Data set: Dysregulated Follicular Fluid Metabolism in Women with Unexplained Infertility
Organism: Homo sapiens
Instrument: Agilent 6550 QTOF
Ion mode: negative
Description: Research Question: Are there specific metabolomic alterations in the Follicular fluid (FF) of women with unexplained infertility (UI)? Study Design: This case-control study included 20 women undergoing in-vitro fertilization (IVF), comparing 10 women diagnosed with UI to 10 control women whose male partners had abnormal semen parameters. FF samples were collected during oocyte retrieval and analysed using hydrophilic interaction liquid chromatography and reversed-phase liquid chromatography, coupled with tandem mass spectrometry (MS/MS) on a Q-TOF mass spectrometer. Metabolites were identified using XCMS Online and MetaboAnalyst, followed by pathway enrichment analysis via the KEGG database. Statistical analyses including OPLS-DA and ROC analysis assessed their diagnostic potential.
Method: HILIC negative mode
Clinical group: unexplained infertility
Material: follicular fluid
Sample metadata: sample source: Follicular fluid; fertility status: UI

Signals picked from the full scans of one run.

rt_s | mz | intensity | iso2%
14 | 289.066 | 9.0e2 | -
15 | 583.009 | 7.9e2 | -
15 | 603.003 | 7.7e2 | -
16 | 439.277 | 7.2e2 | -
21 | 825.009 | 1.0e3 | -
21 | 373.092 | 7.9e2 | -
21 | 930.022 | 7.7e2 | -
21 | 307.153 | 6.2e2 | -
22 | 327.009 | 1.0e3 | -
22 | 995.029 | 9.2e2 | -
22 | 667.015 | 8.7e2 | -
22 | 619.009 | 8.4e2 | -
22 | 651.008 | 8.2e2 | -
22 | 812.018 | 6.2e2 | -
23 | 372.037 | 8.2e2 | -
23 | 601.013 | 7.9e2 | -
23 | 609.009 | 7.5e2 | -
23 | 816.026 | 6.6e2 | -
23 | 442.195 | 6.3e2 | -
24 | 683.014 | 9.3e2 | -
24 | 631.009 | 8.9e2 | -
24 | 939.019 | 8.9e2 | -
24 | 502.991 | 7.1e2 | -
24 | 615.003 | 6.8e2 | -
25 | 773.026 | 7.6e2 | -
25 | 617.010 | 7.2e2 | -
25 | 874.029 | 6.4e2 | -
26 | 677.013 | 8.2e2 | -
26 | 998.038 | 7.3e2 | -
26 | 792.029 | 7.1e2 | -
26 | 978.031 | 6.2e2 | -
26 | 470.989 | 6.0e2 | -
27 | 885.030 | 1.0e3 | -
27 | 799.012 | 9.3e2 | -
27 | 146.022 | 8.0e2 | -
27 | 530.999 | 7.6e2 | -
27 | 535.003 | 7.4e2 | -
27 | 880.033 | 7.0e2 | -
27 | 718.015 | 6.7e2 | -
27 | 946.034 | 6.5e2 | -
